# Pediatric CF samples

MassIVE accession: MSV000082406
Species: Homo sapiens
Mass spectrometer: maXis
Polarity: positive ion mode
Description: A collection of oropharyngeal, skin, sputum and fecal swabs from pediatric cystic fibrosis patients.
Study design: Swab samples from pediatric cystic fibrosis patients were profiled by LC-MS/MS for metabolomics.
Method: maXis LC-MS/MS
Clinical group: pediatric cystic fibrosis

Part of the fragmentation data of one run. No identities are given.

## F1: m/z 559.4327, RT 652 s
Very strong | 275.1610
Strong | 559.4377 276.1635
Medium | 261.1438 273.1478
Weak | 262.1486 302.1826 557.3636 209.1131 413.4350 540.2422

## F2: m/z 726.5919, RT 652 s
Very strong | 726.5923
Strong | 723.5710
Medium | 724.5850 284.2705 149.0962 380.2441 117.0878 563.3713 351.2261 582.4160 189.1202 216.1851 471.3174 294.1351 257.0950 133.0820 397.3776
Weak | 527.4721

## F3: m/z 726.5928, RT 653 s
Very strong | 726.5916
Strong | 723.5715 724.5797
Medium | 297.0949 284.2589 409.2674 353.1548 247.8245 365.1304 233.1725 283.2577 371.2310 167.1160
Weak | 377.2294 239.0898 397.3820 415.2069 111.0416

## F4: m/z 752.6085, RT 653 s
Very strong | 752.6110
Medium | 465.3384 228.2041 749.5579 750.6189 309.2832 227.2041 425.2773 165.1105 687.4154 201.1620 165.0878 217.1609 609.4225 249.1059 102.0704 227.1292 367.3242

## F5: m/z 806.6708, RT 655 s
Very strong | 307.2596 283.2607
Strong | 308.2655 337.0998
Medium | 806.6653 284.2698 804.6112 804.6445 324.2663 309.2758 802.5938 804.8367 802.5443 351.2910 244.1783 149.0636 115.0765 177.1065

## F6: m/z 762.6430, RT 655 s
Very strong | 283.2623
Strong | 307.2617
Medium | 284.2645 308.2654 323.2584 445.2276
Weak | 760.5214 759.5617 762.6389 338.0993 629.4473 445.3655 367.2062 309.2780 177.1143 327.2889 623.4571 143.1050

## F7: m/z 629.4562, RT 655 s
Very strong | 233.0744
Strong | 283.2630 345.2029 317.1735 345.2321
Medium | 627.4753 397.3793 309.2727 147.1183 347.2202 319.1861 341.3218 343.1978 233.1107 283.3199 371.2165 133.1029 619.8949

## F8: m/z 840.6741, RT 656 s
Very strong | 227.1992
Medium | 837.6342 228.2009 837.5662 133.0849 836.6384 838.6409 320.2281 175.1360 279.2204 315.2897 117.0917 837.7156 501.3913 171.0290 341.2379 265.1760 291.2310

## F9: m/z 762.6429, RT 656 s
Very strong | 283.2614
Strong | 307.2646
Medium | 309.2759 284.2644 337.0990 323.2668 308.2626 283.1790 159.1184
Weak | 760.5427 117.0891 762.6477 324.2646 263.2332 149.1191 96.0909 133.0863 271.2583

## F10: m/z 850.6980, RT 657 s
Very strong | 307.2652
Strong | 850.6918 847.6916 309.2785 323.2556 365.1327 848.6945 133.0880 848.6196 175.1348 121.0989 283.2612
Medium | 846.6545 245.2244 177.1086 563.4247 308.2611 539.4147

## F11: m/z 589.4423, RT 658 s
Very strong | 305.1707
Strong | 589.4467 587.4286
Medium | 306.1764 587.5378 217.1204 587.4652 303.1881 333.2163 365.2177 201.1637 218.1420
Weak | 105.0691 200.1657 190.1682 305.2203 527.4302 203.1434

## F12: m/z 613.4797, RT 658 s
Very strong | 329.2073
Strong | 613.4859
Medium | 330.2115 611.4695 610.0757 610.4208 309.2775 327.1936 610.5139 496.3333 81.0712 145.0965 411.3577 149.1331 277.1834 189.1347 159.0737 107.0797

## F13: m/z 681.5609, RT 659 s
Very strong | 365.1340 681.5602
Strong | 337.1047 366.1400 679.5447
Medium | 338.1047
Weak | 367.1463 284.2641 401.2247 678.4753 233.1170 678.5304

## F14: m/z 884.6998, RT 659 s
Very strong | 227.1987
Strong | 884.7002 228.2013
Medium | 545.4103 365.1331 882.6046 881.6625 175.1352 233.1767 229.1363 881.5543 273.2017 115.0762 284.2671 108.0840 525.3964 189.1308 592.4135

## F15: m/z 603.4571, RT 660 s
Very strong | 319.1855
Strong | 603.4586 320.1902 317.1709 365.1330
Medium | 601.4431 563.3863 233.1115 412.3645 411.3543 260.2472 318.1791 243.0976 366.1437 447.2792 109.1017
Weak | 135.1202 115.0726

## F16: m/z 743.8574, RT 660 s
Very strong | 309.2772 562.5184
Strong | 175.1318 117.0918 724.5685 389.2477 262.2499 544.5039 233.1742 621.4159 244.1635 563.5203 291.2170 563.3745 186.1219 505.3364 157.1217 737.5068

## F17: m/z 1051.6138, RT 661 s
Very strong | 1051.6154
Strong | 1049.5972
Medium | 453.0282 640.2310
Weak | 621.4471 497.3454 527.0889 509.0959 653.3463 584.1829 226.9427 586.1411 826.4391 227.1628 409.2550 629.4749 806.4305 1048.8561

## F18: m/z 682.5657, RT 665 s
Very strong | 682.5657 365.1352
Strong | 337.1029 366.1360 679.5529 680.5482
Medium | 338.1054 367.1422 527.4057 401.2337
Weak | 339.1019 403.2322 111.1223 95.0863 284.2701 395.2611 401.2711 367.3051

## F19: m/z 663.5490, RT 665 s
Very strong | 663.5515
Strong | 227.1999
Medium | 661.5302 660.4832 365.1323 145.1007 283.2603 385.2376 661.4655 209.1146 347.1811 378.2366 167.1148 171.1103 160.0845 161.0958 438.2950 226.9462

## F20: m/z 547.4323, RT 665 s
Very strong | 235.1282
Strong | 547.4276 337.1072 233.1129
Medium | 199.1707 545.4177 261.1443 545.3860 236.1367 251.0551 233.0761 125.0512 169.0997 237.1301 263.1631 199.1454 274.2101 177.0824

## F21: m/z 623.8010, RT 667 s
Very strong | 233.1748 175.1335 117.0896 389.2567 621.4144 505.3342 211.0934 447.2883 157.1214
Strong | 291.2139 563.3677 115.0774 331.2124 215.1428 244.1651 186.1225 448.2945 503.3211

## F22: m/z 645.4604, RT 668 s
Very strong | 645.4606
Medium | 333.1648 643.5035 643.4596 235.0934 233.0790 343.2202 359.2177 535.3260 177.1164 331.1500 335.1861 642.4734 385.2290 234.0788 283.2574 387.2428 557.3956

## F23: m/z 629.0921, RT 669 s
Very strong | 629.0908 283.2613
Strong | 389.2475 505.3342 563.3740 447.2942 621.4226 175.1333 117.0911 438.2844 233.1739 503.3204 627.4557 622.4177 467.3068 371.2348 331.2083
Medium | 307.2615

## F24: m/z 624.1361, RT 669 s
Very strong | 175.1329 117.0917 233.1743 447.2920 505.3308 563.3701 389.2504
Strong | 621.4176 291.2156 467.3054 506.3367 409.2677 215.1439 157.1220 115.0759 622.4204 186.1238 244.1645

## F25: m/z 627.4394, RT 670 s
Very strong | 447.2917 505.3360 389.2511 563.3753 175.1313 233.1730 117.0910 186.1248 621.4190
Strong | 115.0747 291.2140 215.1441 429.2836 561.3610 157.1230 331.2089 622.4229 273.1836

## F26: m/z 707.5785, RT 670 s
Very strong | 707.5764 227.1989 365.1332
Medium | 366.1414 309.2785 228.2034 310.2791 705.5540
Weak | 337.0997 231.1295 704.5338 283.2602 280.2574 311.2899 227.1715 239.1399 117.0943 133.0896

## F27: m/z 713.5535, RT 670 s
Very strong | 713.5527
Strong | 323.2547
Medium | 228.2012 645.4601 227.1991 711.5198 710.5577 264.2644 709.5833 711.5683 513.3749
Weak | 317.2118 195.0973 449.4123 493.3887 135.1163 403.2412 307.2505

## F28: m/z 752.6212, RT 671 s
Very strong | 227.1992
Strong | 752.6115 749.5679
Medium | 228.2019 748.5738 283.2625 750.5637 183.2141
Weak | 271.2262 229.2041 284.2625 133.0876 127.1433 505.3462

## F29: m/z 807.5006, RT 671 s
Very strong | 493.3847
Strong | 494.3870 337.1030
Medium | 495.3944 381.2611
Weak | 338.1086 283.2628 805.5787 748.5713

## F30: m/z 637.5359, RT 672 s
Very strong | 637.5327
Strong | 635.5181
Medium | 325.1953 337.1083 284.2614 283.2599 635.4717
Weak | 411.3581 225.0728 293.1690 337.0675 635.3883 494.3852 472.3917 327.1939 265.1262 278.1914 343.2182

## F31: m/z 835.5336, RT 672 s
Very strong | 493.3851 365.1347
Strong | 494.3841
Medium | 366.1379 309.2763 495.3917 227.2011 310.2845
Weak | 367.1436 833.5962 149.0945 381.2583

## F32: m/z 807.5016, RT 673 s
Very strong | 493.3854
Strong | 494.3900 337.1032
Medium | 338.1061 495.3914 381.2592

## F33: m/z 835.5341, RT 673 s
Very strong | 493.3851 365.1357
Strong | 494.3911 366.1396
Medium | 309.2779 495.3928
Weak | 381.2679 833.6692 833.5864 833.7155 832.5926 367.1424

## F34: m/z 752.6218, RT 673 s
Very strong | 227.2006
Strong | 752.6140
Medium | 228.2046 749.5673 750.5679 283.2666
Weak | 748.5599 173.1548 749.5060 133.0864 271.2229 223.1504 183.2175

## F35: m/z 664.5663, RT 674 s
Very strong | 227.1995 664.5581
Strong | 661.4565
Medium | 662.4747 228.2047 365.1379 239.1473 225.0764 325.1982 177.1179 301.2153
Weak | 383.2226 199.1442 163.0028 145.1042 229.1976 226.9538 209.0816

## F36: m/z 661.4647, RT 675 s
Very strong | 309.2782 659.4617 227.1996
Strong | 661.4672 310.2794 658.5105 228.2030
Medium | 311.2970 601.4513 375.2179 249.1109 133.0863 115.0748 179.0722 319.1911 225.0779 343.2325 339.1997

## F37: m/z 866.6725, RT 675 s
Very strong | 866.6691
Strong | 283.2635
Medium | 297.2741 864.6927 147.1194 863.6058 235.1703 620.4274 863.6615 157.1010 249.1917 89.0699 555.3996 749.6008 305.2043 151.1126 548.3317 486.3648

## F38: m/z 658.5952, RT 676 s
Very strong | 309.2775
Strong | 310.2811 225.0731
Medium | 345.2004 189.0503 85.1017 546.3810 656.5035 319.1871 207.0619 655.5092 361.2374 107.0866
Weak | 547.3284 109.1037 249.1101 308.2713 656.4293

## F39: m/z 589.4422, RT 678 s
Very strong | 283.2607 589.4385 587.4269
Medium | 333.2029 284.2652 199.0044 587.5309 123.1202 249.1815 122.1027 109.0779 303.1881 143.0157 532.3917 407.1138 275.1279 283.2247 569.4140

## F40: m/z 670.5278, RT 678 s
Very strong | 670.5312
Strong | 323.2555 387.2487
Medium | 307.2581 383.2132 668.5546 668.4879 389.2585 667.5263 226.9462 366.1381 471.3646 183.1372 326.1992 388.2534 385.2337 411.3564 563.3791

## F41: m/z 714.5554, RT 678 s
Very strong | 714.5508
Strong | 323.2503
Medium | 441.3159 121.0977 307.2615 711.5608 367.3570 317.2059 712.5646 403.2332 431.2688 265.2436 227.2050 229.2122 228.2084 226.9496 283.2588 181.1215

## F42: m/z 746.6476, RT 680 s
Very strong | 309.2770 744.8378
Medium | 310.2794 525.3493 679.4611 438.2814 737.5011 496.3323 554.3666 448.2951 505.3352 447.2907 438.7892 746.6517 117.0898 467.3060 525.8513 313.1972

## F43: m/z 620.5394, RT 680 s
Very strong | 227.1986
Medium | 307.1878 228.2041 149.1309 563.3683 339.1849 363.2694 229.2020 211.0932 89.0648 233.1691 387.2220 389.2502 447.2864 308.1895 405.2231 213.1552
Weak | 117.1155

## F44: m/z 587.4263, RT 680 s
Very strong | 283.2617 587.4250
Strong | 305.1679
Medium | 585.4470 307.2605 301.1750 175.1438 152.1127 210.1174 584.4412 412.3615 395.3684 275.1520 281.2528 398.3410 278.1425 284.2679 137.0975

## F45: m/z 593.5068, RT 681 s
Very strong | 593.5058
Strong | 591.4922 591.4437
Medium | 337.1024 183.0979 590.4424 176.2086 207.1464 176.1497 95.0883 590.4943 457.3528 151.1447 133.0981 97.0875 161.1251 167.0697 468.3398

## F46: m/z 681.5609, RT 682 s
Very strong | 365.1331 681.5605
Strong | 337.1032 366.1366 679.5451
Medium | 284.2642 338.1065 361.2352 367.1398 283.2628
Weak | 339.1053 401.2316 679.4932 385.2344 379.2470 337.0609

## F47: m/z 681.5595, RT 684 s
Very strong | 365.1343 681.5609 337.1025
Strong | 366.1370
Medium | 338.1069 679.5464 401.2267 284.2679 283.2619
Weak | 367.1385 285.2674 361.2262 371.2593 678.5714 678.6064

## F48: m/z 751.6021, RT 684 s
Very strong | 751.6003
Strong | 227.1982
Medium | 310.2795 309.2754 228.2014 749.5869
Weak | 157.1190 748.5839 320.1420 469.2878 337.0999 749.5299 107.0815 177.1100 315.3017 427.2748 150.9394 485.3388

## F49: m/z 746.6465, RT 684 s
Very strong | 309.2782
Strong | 744.8381 310.2797
Medium | 409.2658 467.3051 525.3426 380.7450 438.2785 563.3782 389.2534 447.2917 746.6469 313.2030 496.3269 505.3351 737.4993 554.3661 525.8469

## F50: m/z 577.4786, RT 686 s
Very strong | 227.2010 577.4765
Strong | 575.4588 337.1032 183.1030 261.1089 338.1104
Medium | 228.2071 365.1349 203.1422 319.2236 110.0969 283.1574 290.1902 185.1765 304.1917 291.1960 97.0243

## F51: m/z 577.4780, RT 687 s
Very strong | 227.1972
Strong | 577.4795 575.4603 321.2374 228.2027
Medium | 261.1093 337.1006 365.1321 575.3714 575.4100 183.0956 319.2213 366.1614 109.0701 105.0679 101.0532 167.1054 377.3183

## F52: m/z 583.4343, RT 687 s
Very strong | 581.4742
Strong | 299.1582
Medium | 583.4316 517.3605 581.4252 323.2571 253.2450 303.1930 193.1331 301.1768 335.2160 444.3525
Weak | 109.1026 179.1443 272.1174 284.1384 282.2830 189.1656

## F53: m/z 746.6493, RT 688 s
Very strong | 309.2766 744.8393
Strong | 310.2858 447.2937
Medium | 505.3314 467.8068 737.5025 746.6406 409.2715 438.2884 233.1762 467.3070 409.7695 563.3698 496.3263 679.4734 612.9227 554.3610

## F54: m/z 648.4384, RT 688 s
Very strong | 337.1043
Strong | 648.4408 338.1097
Medium | 447.2946 621.4178 645.4664 233.1729 448.2961 117.0913 505.3348 175.1317 389.2452 409.2636 157.1234 186.1247 563.3719 564.3720
Weak | 429.2866

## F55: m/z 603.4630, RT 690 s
Very strong | 319.1859
Strong | 603.4551 365.1352 601.4717
Medium | 320.1877 366.1497 291.1562 261.1070 600.4568 321.1969 317.1714 538.2700 261.1516 318.2143 283.2550 151.1146 225.1261 318.1844

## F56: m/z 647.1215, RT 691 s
Very strong | 337.1028 447.2897
Strong | 175.1324 563.3754 621.4175 505.3346 117.0916 389.2480 409.2651 291.2142 233.1741 157.1227 115.0774 244.1671
Medium | 331.2044 506.3346 564.3815 186.1262

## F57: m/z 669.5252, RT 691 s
Very strong | 669.5269
Medium | 365.1371 667.4893 227.1967 667.5485 648.1066 228.2063 366.1398 325.1967 666.5581
Weak | 226.9570 141.0896 607.4659 648.4429 387.2170 578.1239 309.2817 383.2179

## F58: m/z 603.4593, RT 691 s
Very strong | 319.1877
Strong | 603.4555 601.4819 365.1482
Medium | 320.1913 261.1098 321.2040 133.1004 305.1692 301.1793 333.1957 255.2355 281.2503 600.4996 227.2127 283.2668 97.0959 249.1553

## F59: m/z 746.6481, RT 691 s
Very strong | 309.2769 744.8427
Strong | 409.7636 310.2807 380.2448 264.2672 438.2845 621.4191 496.3250 467.3047 351.2204 496.8268 676.5735 554.3663
Medium | 525.3422 233.1735 506.3453 447.2881

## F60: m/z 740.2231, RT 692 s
Very strong | 233.1751 175.1342 117.0911
Strong | 157.1230 505.3354 621.4167 737.4908 273.1841 186.1239 447.2963 679.4628 371.2418 389.2501 291.2162 563.3747 215.1451 115.0762 244.1646

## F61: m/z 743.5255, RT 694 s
Very strong | 117.0913 175.1311 679.4582 447.2910 737.4993 157.1213 233.1726 621.4193 563.3857
Strong | 115.0759 505.3372 309.2787 676.5853 741.5678 302.2021 244.1660 438.2870 622.4174

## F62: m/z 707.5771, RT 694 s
Very strong | 707.5804 365.1357
Strong | 366.1385
Medium | 227.2028 309.2734 337.1062 705.5245 311.2891 704.5071 183.0980
Weak | 447.2917 705.4630 205.1605 169.1224 217.1156 310.2787 190.0361 427.2536

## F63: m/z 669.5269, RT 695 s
Very strong | 669.5247
Strong | 599.4600 325.1984 648.1146 648.4494 365.1370
Medium | 387.2536 600.4716 385.2352 667.5488 383.2244 227.2007 361.2365 151.1098 667.4875 386.2307 343.2274 107.0827

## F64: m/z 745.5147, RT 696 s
Very strong | 175.1330 745.5150 737.5038 309.2758 389.2542 676.5842
Strong | 679.4706 563.3784 409.2688 447.2985 186.1211 743.5405 467.3087 677.5930 743.5780 117.0919 621.4113 505.3356

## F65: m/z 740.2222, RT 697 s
Very strong | 175.1320 233.1735 117.0923 737.5002
Strong | 679.4608 157.1224 505.3398 291.2112 166.1260 159.1367 438.2855 99.0812 411.3643 563.3728 738.5079 447.2957 215.1607 409.2601

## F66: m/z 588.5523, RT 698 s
Very strong | 283.2628
Strong | 275.1598 284.2674 303.1860
Medium | 301.1742 585.4413 285.2671 289.1733 585.4870 586.4822 90.9790 190.9197 111.1215 586.4371 107.0866 474.3171 517.4150 227.1481

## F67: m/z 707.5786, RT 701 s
Very strong | 707.5785 365.1358
Strong | 366.1387
Medium | 310.2789 309.2796
Weak | 367.1569 705.5203 126.0562 704.5122 705.5695 269.2523 149.0593 397.3866 154.0921 280.2469

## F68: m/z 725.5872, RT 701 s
Very strong | 725.5902
Strong | 723.5676 227.1985
Medium | 567.3232 427.2804 378.2408 657.4686 127.0741 283.2606 197.1145 385.2251 103.0806 181.0793 412.3789 125.0588 228.2137 202.1797 315.1470

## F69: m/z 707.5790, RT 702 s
Very strong | 707.5795 365.1369
Strong | 366.1391
Medium | 310.2830 705.5062 367.1343
Weak | 704.5094 311.2811 427.2848 337.1097 704.5525 141.0897 705.5555 135.1171 227.1954 362.2344 309.2820 395.2532

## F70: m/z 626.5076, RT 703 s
Very strong | 626.5067 317.1722
Strong | 624.5060 343.2257 183.1012 623.4667 318.1768 325.1965 165.0880 345.2028 195.1020 277.1780
Medium | 283.1588 151.1167 209.1160 212.1014 228.2008 559.4847

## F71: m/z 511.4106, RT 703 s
Very strong | 227.1407
Strong | 511.4037 256.2563
Medium | 108.0998 228.1396 494.4660 105.0671 229.1494 307.2557 229.1953 470.2448 225.0679 91.0519 145.1004 229.8927 116.1194 187.1553 162.9968

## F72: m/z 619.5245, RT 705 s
Very strong | 619.5217
Strong | 227.1977
Medium | 228.2000 617.4975 310.2810 227.2443 85.0701 209.1156 311.2746 125.0986
Weak | 197.1203 363.2701 421.3547 149.1336 193.1162 213.1221 305.1648 169.1034

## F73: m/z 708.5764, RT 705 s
Very strong | 365.1331 708.5764
Strong | 366.1354
Medium | 427.2088 411.3595 269.2457 367.1406 195.1378 151.1103
Weak | 119.0871 226.9466 231.2163 389.2439 402.2319 275.1255 681.4671 338.0723 569.4077

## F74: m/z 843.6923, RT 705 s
Very strong | 433.3411
Strong | 451.3499 434.3437
Medium | 452.3557 662.6063 664.6228 841.6270 663.6124 680.6160 435.3409 309.2799
Weak | 665.6342 453.3578 530.4242 682.6357 681.6276 529.4301 278.2441
